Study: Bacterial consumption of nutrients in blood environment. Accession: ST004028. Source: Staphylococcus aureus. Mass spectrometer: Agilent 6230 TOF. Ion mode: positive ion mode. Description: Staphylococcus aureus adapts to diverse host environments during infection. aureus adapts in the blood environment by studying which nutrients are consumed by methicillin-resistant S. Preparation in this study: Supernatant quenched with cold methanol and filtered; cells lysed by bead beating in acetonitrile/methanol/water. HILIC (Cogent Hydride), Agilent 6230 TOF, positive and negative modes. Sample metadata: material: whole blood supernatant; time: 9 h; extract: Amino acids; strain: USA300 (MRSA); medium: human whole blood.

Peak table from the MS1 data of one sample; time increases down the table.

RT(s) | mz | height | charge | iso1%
752 | 302.003 | 7.6e3 | - | -
753 | 360.692 | 1.5e4 | 2 | 54
753 | 249.010 | 9.7e3 | - | -
753 | 276.092 | 8.9e3 | - | -
753 | 386.998 | 7.5e3 | - | -
754 | 327.073 | 9.9e3 | - | -
754 | 199.030 | 9.6e3 | - | -
754 | 318.023 | 8.8e3 | - | -
754 | 128.952 | 8.1e3 | - | -
754 | 223.091 | 7.1e3 | - | -
755 | 267.115 | 1.1e4 | - | -
755 | 133.560 | 7.8e3 | - | -
755 | 453.216 | 6.8e3 | - | -
756 | 355.028 | 7.9e3 | - | -
756 | 194.621 | 7.3e3 | - | -
757 | 157.025 | 1.7e4 | - | -
757 | 217.104 | 1.2e4 | - | -
758 | 319.015 | 7.9e3 | - | -
758 | 357.056 | 7.6e3 | - | -
758 | 218.069 | 6.7e3 | - | -
759 | 200.032 | 1.2e4 | - | -
759 | 109.533 | 6.7e3 | - | -
760 | 295.046 | 1.1e4 | - | -
760 | 157.166 | 8.2e3 | - | -
761 | 172.083 | 9.3e3 | - | -
762 | 233.103 | 1.2e4 | - | -
762 | 236.088 | 7.4e3 | - | -
763 | 274.997 | 1.4e4 | - | -
765 | 113.107 | 2.0e4 | - | -
765 | 263.179 | 7.5e3 | - | -
766 | 89.105 | 3.8e4 | - | -
766 | 152.949 | 7.0e3 | - | -
767 | 257.044 | 1.8e4 | - | -
767 | 316.689 | 1.0e4 | - | -
768 | 295.206 | 1.1e4 | - | -
768 | 223.202 | 9.5e3 | - | -
768 | 343.057 | 7.3e3 | - | -
770 | 133.584 | 3.7e4 | - | -
770 | 266.165 | 3.6e4 | - | -
770 | 235.010 | 1.2e4 | - | -
771 | 369.066 | 3.6e4 | - | -
771 | 322.191 | 1.5e4 | - | -
771 | 295.041 | 1.2e4 | - | -
771 | 340.048 | 9.2e3 | - | -
771 | 276.033 | 8.8e3 | - | -
771 | 297.025 | 6.8e3 | - | -
772 | 233.971 | 1.0e4 | - | -
773 | 350.054 | 2.4e4 | - | -
773 | 210.092 | 2.2e4 | - | -
773 | 215.104 | 2.0e4 | - | -
773 | 58.065 | 1.6e4 | - | -
773 | 276.997 | 1.5e4 | - | -
773 | 192.061 | 1.2e4 | - | -
773 | 283.033 | 9.8e3 | - | -
773 | 313.013 | 9.5e3 | - | -
773 | 338.048 | 7.9e3 | - | -
773 | 206.167 | 7.6e3 | - | -
773 | 67.522 | 7.4e3 | - | -
773 | 303.035 | 7.4e3 | - | -
773 | 326.989 | 7.2e3 | - | -
773 | 370.062 | 7.1e3 | - | -
773 | 371.076 | 6.7e3 | - | -
773 | 256.115 | 6.6e3 | - | -
774 | 335.035 | 2.8e4 | - | -
774 | 333.032 | 1.7e4 | - | -
774 | 293.044 | 1.4e4 | - | -
774 | 270.107 | 1.1e4 | - | -
774 | 293.176 | 1.0e4 | - | -
774 | 189.058 | 1.0e4 | - | -
774 | 326.049 | 9.0e3 | - | -
774 | 337.042 | 8.3e3 | - | -
774 | 266.095 | 7.7e3 | - | -
774 | 372.023 | 7.3e3 | - | -
775 | 248.093 | 1.9e4 | - | -
775 | 233.094 | 1.4e4 | - | -
775 | 216.052 | 1.4e4 | - | -
775 | 216.095 | 1.0e4 | - | -
775 | 327.075 | 1.0e4 | - | -
775 | 224.017 | 9.3e3 | - | -
775 | 305.112 | 8.6e3 | - | -
775 | 145.003 | 8.2e3 | - | -
775 | 353.052 | 7.8e3 | - | -
775 | 345.021 | 7.1e3 | - | -
776 | 228.101 | 3.7e4 | - | -
776 | 211.089 | 2.6e4 | - | -
776 | 387.005 | 2.6e4 | - | -
776 | 317.125 | 2.3e4 | - | -
776 | 134.060 | 2.3e4 | - | -
776 | 246.068 | 2.1e4 | - | -
776 | 367.069 | 1.9e4 | - | -
776 | 237.092 | 1.7e4 | - | -
776 | 200.034 | 1.4e4 | - | -
776 | 246.124 | 1.4e4 | - | -
776 | 159.014 | 1.2e4 | - | -
776 | 249.103 | 1.2e4 | - | -
776 | 171.076 | 1.2e4 | - | -
776 | 219.059 | 1.1e4 | - | -
776 | 182.992 | 1.1e4 | - | -
776 | 126.099 | 1.0e4 | - | -
776 | 235.966 | 9.0e3 | - | -
776 | 359.013 | 8.8e3 | - | -
776 | 307.036 | 8.6e3 | - | -
776 | 104.057 | 8.6e3 | - | -
776 | 357.061 | 8.2e3 | - | -
776 | 343.061 | 8.0e3 | - | -
776 | 290.019 | 6.9e3 | - | -
777 | 328.965 | 2.7e4 | - | -
777 | 313.005 | 9.8e3 | - | -
777 | 389.031 | 8.0e3 | - | -
777 | 96.018 | 7.2e3 | - | -
777 | 311.953 | 7.0e3 | - | -
777 | 355.049 | 6.8e3 | - | -
778 | 116.527 | 2.4e4 | - | -
778 | 235.086 | 2.1e4 | - | -
778 | 369.990 | 1.9e4 | - | -
778 | 395.223 | 1.4e4 | 2 | 47
778 | 198.108 | 9.5e3 | - | -
778 | 113.047 | 9.0e3 | - | -
778 | 109.529 | 8.5e3 | - | -
778 | 181.984 | 7.9e3 | - | -
778 | 352.977 | 7.0e3 | - | -
779 | 196.079 | 1.3e4 | - | -
779 | 147.016 | 1.1e4 | - | -
779 | 159.011 | 1.1e4 | - | -
779 | 789.403 | 9.2e3 | - | -
779 | 239.183 | 9.0e3 | - | -
779 | 204.053 | 8.5e3 | - | -
779 | 345.015 | 7.0e3 | - | -
780 | 193.080 | 2.1e4 | - | -
780 | 236.092 | 1.8e4 | - | -
780 | 408.540 | 1.7e4 | 3 | 64
780 | 442.224 | 1.5e4 | 3 | 61
780 | 302.967 | 1.2e4 | - | -
780 | 337.045 | 7.9e3 | - | -
781 | 175.024 | 3.0e4 | - | -
781 | 127.068 | 2.5e4 | - | -
781 | 262.100 | 1.2e4 | - | -
781 | 270.113 | 1.1e4 | - | -
781 | 203.101 | 1.1e4 | - | -
781 | 300.202 | 7.3e3 | - | -
782 | 365.526 | 1.2e4 | 3 | 60
783 | 200.178 | 2.2e4 | - | -
783 | 224.101 | 8.5e3 | - | -
783 | 188.059 | 8.4e3 | - | -
783 | 268.125 | 7.2e3 | - | -
784 | 221.066 | 3.5e4 | - | -
784 | 223.072 | 2.4e4 | - | -
784 | 235.090 | 2.0e4 | - | -
784 | 204.047 | 8.4e3 | - | -
784 | 172.086 | 7.2e3 | - | -
785 | 265.109 | 3.7e4 | - | -
785 | 135.105 | 2.3e4 | - | -
785 | 223.124 | 1.8e4 | - | -
785 | 113.049 | 7.1e3 | - | -
786 | 229.121 | 2.6e4 | - | -
786 | 182.070 | 2.5e4 | - | -
786 | 237.100 | 2.2e4 | - | -
786 | 250.108 | 1.5e4 | - | -
786 | 257.131 | 1.2e4 | - | -
786 | 150.022 | 8.4e3 | - | -
786 | 369.217 | 7.0e3 | - | -
787 | 141.033 | 1.7e4 | - | -
787 | 323.044 | 9.2e3 | - | -
787 | 246.476 | 8.6e3 | - | -
787 | 229.200 | 6.9e3 | - | -
787 | 339.209 | 6.9e3 | - | -
788 | 127.122 | 1.9e4 | - | -
788 | 235.082 | 1.6e4 | - | -
788 | 271.100 | 1.5e4 | - | -
788 | 235.137 | 1.1e4 | - | -
788 | 331.010 | 1.0e4 | - | -
788 | 189.111 | 7.6e3 | - | -
788 | 308.227 | 7.6e3 | - | -
789 | 211.092 | 2.4e4 | - | -
789 | 210.104 | 2.3e4 | - | -
789 | 215.113 | 1.9e4 | - | -
789 | 182.116 | 1.9e4 | - | -
789 | 144.120 | 1.6e4 | - | -
789 | 303.091 | 1.1e4 | - | -
789 | 287.091 | 1.0e4 | - | -
789 | 305.112 | 9.4e3 | - | -
789 | 327.184 | 7.3e3 | - | -
791 | 76.038 | 1.2e4 | - | -
791 | 170.076 | 9.6e3 | - | -
791 | 73.585 | 7.6e3 | - | -
791 | 159.001 | 7.5e3 | - | -
792 | 222.107 | 1.2e4 | - | -
792 | 224.107 | 7.2e3 | - | -
793 | 281.131 | 7.1e3 | - | -
794 | 156.150 | 2.3e4 | - | -
794 | 104.061 | 6.8e3 | - | -
795 | 357.254 | 2.6e4 | 1 | 25
795 | 239.184 | 1.1e4 | - | -
795 | 200.031 | 9.5e3 | - | -
796 | 159.151 | 1.4e4 | - | -
796 | 235.133 | 1.3e4 | - | -
796 | 399.247 | 7.5e3 | - | -
796 | 147.018 | 7.5e3 | - | -
796 | 191.063 | 7.2e3 | - | -
797 | 103.089 | 3.9e4 | - | -
